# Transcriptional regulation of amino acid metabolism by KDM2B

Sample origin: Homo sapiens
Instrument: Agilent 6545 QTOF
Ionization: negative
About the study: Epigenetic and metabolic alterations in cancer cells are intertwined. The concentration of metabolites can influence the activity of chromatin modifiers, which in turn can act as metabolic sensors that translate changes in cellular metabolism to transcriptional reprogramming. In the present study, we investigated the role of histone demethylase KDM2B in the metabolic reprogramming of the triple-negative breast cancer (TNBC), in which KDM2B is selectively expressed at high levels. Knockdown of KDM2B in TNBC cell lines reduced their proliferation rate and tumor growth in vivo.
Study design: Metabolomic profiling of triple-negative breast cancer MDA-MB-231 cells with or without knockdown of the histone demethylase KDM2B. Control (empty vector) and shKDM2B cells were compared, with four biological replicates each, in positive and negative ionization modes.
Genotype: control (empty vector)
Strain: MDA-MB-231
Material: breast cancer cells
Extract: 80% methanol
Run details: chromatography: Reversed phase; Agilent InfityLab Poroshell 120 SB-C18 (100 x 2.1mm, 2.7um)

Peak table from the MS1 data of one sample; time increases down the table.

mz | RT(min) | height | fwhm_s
365.1178 | 11.38 | 2.5e5 | 3
320.9984 | 11.38 | 1.2e5 | 15
374.0138 | 11.38 | 5.5e4 | 102
409.0508 | 11.39 | 4.2e4 | 7
187.0966 | 11.40 | 6.2e4 | 7
293.0044 | 11.40 | 5.8e4 | 35
469.0127 | 11.40 | 4.8e4 | 79
389.1816 | 11.41 | 8.3e4 | 4
411.0099 | 11.41 | 6.5e4 | 73
713.4023 | 11.41 | 5.5e4 | 4
259.1185 | 11.41 | 4.9e4 | 5
287.1979 | 11.42 | 3.6e4 | 4
185.1174 | 11.43 | 4.6e4 | 6
164.8351 | 11.44 | 7.8e4 | 7
257.0036 | 11.44 | 5.3e4 | 75
206.0165 | 11.44 | 5.1e4 | 77
207.0460 | 11.44 | 4.6e4 | 4
102.9554 | 11.44 | 1.4e5 | 472
215.1283 | 11.44 | 5.8e4 | 4
221.1289 | 11.46 | 2.0e5 | 6
319.0383 | 11.46 | 1.6e5 | 28
247.0282 | 11.47 | 1.1e5 | 17
267.1352 | 11.47 | 8.0e4 | 5
178.1227 | 11.47 | 5.2e4 | 6
356.0237 | 11.47 | 4.7e4 | 76
223.0968 | 11.48 | 2.1e5 | 4
459.0112 | 11.48 | 5.2e4 | 6
315.1810 | 11.49 | 4.0e4 | 13
259.1551 | 11.49 | 3.5e4 | 7
298.9962 | 11.50 | 7.2e4 | 69
267.0058 | 11.51 | 6.1e4 | 99
157.0147 | 11.51 | 5.1e4 | 17
417.0002 | 11.52 | 1.2e5 | 103
273.1347 | 11.52 | 6.2e4 | 5
408.9923 | 11.52 | 6.1e4 | 6
377.0249 | 11.52 | 5.9e4 | 8
473.0265 | 11.52 | 4.8e4 | 76
487.0046 | 11.52 | 4.5e4 | 44
302.0309 | 11.52 | 4.2e4 | 6
497.0082 | 11.53 | 3.9e4 | 56
281.0027 | 11.54 | 1.1e5 | 32
336.0396 | 11.54 | 1.1e5 | 5
278.9876 | 11.54 | 1.1e5 | 42
300.0630 | 11.54 | 1.1e5 | 6
381.1668 | 11.54 | 8.9e4 | 6
164.9263 | 11.54 | 6.9e4 | 17
271.1549 | 11.54 | 4.3e4 | 5
207.0175 | 11.54 | 4.1e4 | 3
515.0356 | 11.54 | 3.5e4 | 31
367.0029 | 11.55 | 1.1e5 | 147
346.0684 | 11.55 | 5.7e4 | 4
228.9894 | 11.55 | 4.8e4 | 28
383.0150 | 11.56 | 1.8e5 | 184
289.0086 | 11.56 | 7.8e4 | 8
241.1444 | 11.57 | 4.7e4 | 14
246.9997 | 11.60 | 1.1e5 | 9
376.9857 | 11.60 | 5.5e4 | 6
222.9995 | 11.61 | 9.7e4 | 13
489.1989 | 11.61 | 4.1e4 | 6
259.1185 | 11.62 | 5.0e4 | 4
345.0176 | 11.64 | 6.4e4 | 40
479.0164 | 11.64 | 4.8e4 | 34
347.0336 | 11.64 | 7.1e4 | 9
427.0415 | 11.66 | 6.5e4 | 103
242.9857 | 11.66 | 4.3e4 | 17
207.0461 | 11.67 | 3.9e4 | 6
244.9851 | 11.67 | 7.9e4 | 27
189.0352 | 11.67 | 6.6e4 | 45
245.1388 | 11.67 | 4.9e4 | 6
365.0237 | 11.69 | 1.3e5 | 61
320.9982 | 11.69 | 1.0e5 | 10
311.0135 | 11.69 | 7.7e4 | 12
206.0494 | 11.69 | 5.4e4 | 15
541.0150 | 11.70 | 3.6e4 | 9
207.0174 | 11.71 | 4.0e4 | 6
310.9955 | 11.74 | 6.6e4 | 8
377.0242 | 11.74 | 6.0e4 | 8
1034.5505 | 11.77 | 5.7e4 | 3
206.0165 | 11.77 | 4.9e4 | 7
446.8927 | 11.77 | 4.3e4 | 10
371.0150 | 11.78 | 1.5e5 | 107
413.0249 | 11.78 | 9.5e4 | 145
289.1655 | 11.78 | 7.0e4 | 5
164.8351 | 11.78 | 6.6e4 | 5
214.9928 | 11.78 | 4.9e4 | 7
193.0296 | 11.78 | 4.8e4 | 5
511.0238 | 11.79 | 4.3e4 | 34
541.0507 | 11.79 | 3.5e4 | 8
397.0300 | 11.80 | 1.2e5 | 118
387.0260 | 11.81 | 2.9e5 | 151
329.0044 | 11.81 | 1.7e5 | 48
427.0416 | 11.81 | 7.2e4 | 5
491.0534 | 11.81 | 4.9e4 | 6
215.1283 | 11.82 | 2.0e5 | 5
292.9869 | 11.82 | 8.4e4 | 7
459.0474 | 11.82 | 5.5e4 | 21
259.1551 | 11.83 | 1.1e5 | 5
515.0356 | 11.83 | 4.2e4 | 14
547.0419 | 11.83 | 3.5e4 | 42
337.0290 | 11.86 | 2.4e5 | 199
188.9509 | 11.86 | 1.3e5 | 6
253.1077 | 11.86 | 1.2e5 | 7
222.9995 | 11.86 | 8.8e4 | 6
388.0299 | 11.86 | 4.0e4 | 100
431.0158 | 11.87 | 1.2e5 | 153
193.0895 | 11.87 | 7.6e4 | 4
271.1551 | 11.87 | 4.4e4 | 7
214.9928 | 11.89 | 5.2e4 | 12
529.0142 | 11.89 | 3.6e4 | 35
279.1271 | 11.89 | 1.2e5 | 6
403.0212 | 11.89 | 1.1e5 | 51
296.1477 | 11.89 | 8.9e4 | 4
403.1979 | 11.89 | 8.2e4 | 5
515.0163 | 11.89 | 4.0e4 | 4
477.0380 | 11.90 | 8.5e4 | 103
347.0134 | 11.90 | 7.6e4 | 23
207.0173 | 11.90 | 4.7e4 | 6
421.1870 | 11.90 | 4.5e4 | 4
213.1126 | 11.90 | 4.3e4 | 6
417.0172 | 11.91 | 9.7e4 | 9
164.9263 | 11.92 | 6.6e4 | 12
418.2347 | 11.93 | 9.9e4 | 5
372.2297 | 11.94 | 6.5e4 | 4
587.7629 | 11.95 | 1.2e5 | 4
343.1588 | 11.95 | 5.4e4 | 5
519.0110 | 11.95 | 5.3e4 | 69
326.9889 | 11.96 | 3.0e5 | 26
289.0087 | 11.96 | 8.7e4 | 24
401.0048 | 11.97 | 2.0e5 | 96
361.0106 | 11.97 | 1.9e5 | 52
313.1119 | 11.97 | 3.8e4 | 6
369.0350 | 11.98 | 1.8e5 | 7
259.1551 | 11.98 | 8.9e4 | 5
258.1709 | 11.98 | 7.8e4 | 4
329.1897 | 11.98 | 6.1e4 | 5
293.1507 | 12.00 | 1.8e5 | 4
339.1559 | 12.00 | 1.3e5 | 4
503.2145 | 12.00 | 1.1e5 | 5
343.0031 | 12.01 | 2.2e5 | 23
541.0505 | 12.01 | 4.6e4 | 8
273.1346 | 12.01 | 4.2e4 | 7
228.9897 | 12.01 | 4.1e4 | 3
271.0011 | 12.02 | 1.3e5 | 12
206.0494 | 12.02 | 4.8e4 | 7
403.0212 | 12.03 | 1.1e5 | 6
317.0224 | 12.03 | 9.1e4 | 59
186.9977 | 12.03 | 6.6e4 | 50
269.0850 | 12.05 | 1.9e5 | 6
411.0458 | 12.05 | 7.9e4 | 40
505.0328 | 12.05 | 3.9e4 | 54
320.9983 | 12.06 | 1.7e5 | 36
283.0007 | 12.06 | 1.3e5 | 142
348.9937 | 12.06 | 8.2e4 | 3
251.0926 | 12.07 | 2.7e5 | 4
332.9985 | 12.07 | 9.2e4 | 6
164.8351 | 12.07 | 6.9e4 | 4
288.9918 | 12.08 | 8.8e4 | 11
299.0123 | 12.08 | 6.3e4 | 57
253.0103 | 12.08 | 6.2e4 | 24
491.0178 | 12.08 | 5.0e4 | 75
287.0120 | 12.09 | 1.2e5 | 113
284.9964 | 12.09 | 1.1e5 | 132
196.9844 | 12.09 | 3.6e4 | 63
315.0070 | 12.11 | 1.1e5 | 75
279.0062 | 12.11 | 7.0e4 | 15
501.0191 | 12.11 | 6.1e4 | 76
489.0379 | 12.11 | 5.0e4 | 40
245.0016 | 12.13 | 1.2e5 | 33
516.9955 | 12.13 | 3.5e4 | 16
259.1551 | 12.14 | 3.0e5 | 4
451.0027 | 12.14 | 1.3e5 | 38
287.1503 | 12.15 | 2.0e5 | 4
403.0021 | 12.15 | 1.1e5 | 8
295.0004 | 12.15 | 8.8e4 | 49
268.9856 | 12.15 | 5.6e4 | 6
222.0848 | 12.16 | 6.0e4 | 4
206.0166 | 12.16 | 5.3e4 | 13
251.9383 | 12.16 | 3.7e4 | 201
344.9964 | 12.17 | 9.9e4 | 15
162.9814 | 12.17 | 8.9e4 | 423
541.0506 | 12.17 | 4.5e4 | 5
537.0015 | 12.17 | 3.5e4 | 9
413.0248 | 12.18 | 8.9e4 | 4
433.0110 | 12.19 | 1.9e5 | 155
445.0324 | 12.19 | 8.8e4 | 125
289.0086 | 12.19 | 7.8e4 | 6
489.0212 | 12.19 | 7.3e4 | 6
411.0096 | 12.19 | 6.6e4 | 4
224.9944 | 12.19 | 5.9e4 | 11
541.0151 | 12.19 | 5.1e4 | 4
293.0033 | 12.20 | 6.1e4 | 59
250.9945 | 12.20 | 5.7e4 | 8
543.0111 | 12.23 | 3.9e4 | 12
331.0021 | 12.24 | 8.9e4 | 118
241.1444 | 12.24 | 8.8e4 | 4
411.0455 | 12.24 | 8.1e4 | 4
466.9980 | 12.24 | 6.8e4 | 70
192.9278 | 12.24 | 4.2e4 | 4
300.9917 | 12.25 | 1.2e5 | 139
272.1868 | 12.25 | 8.3e4 | 5
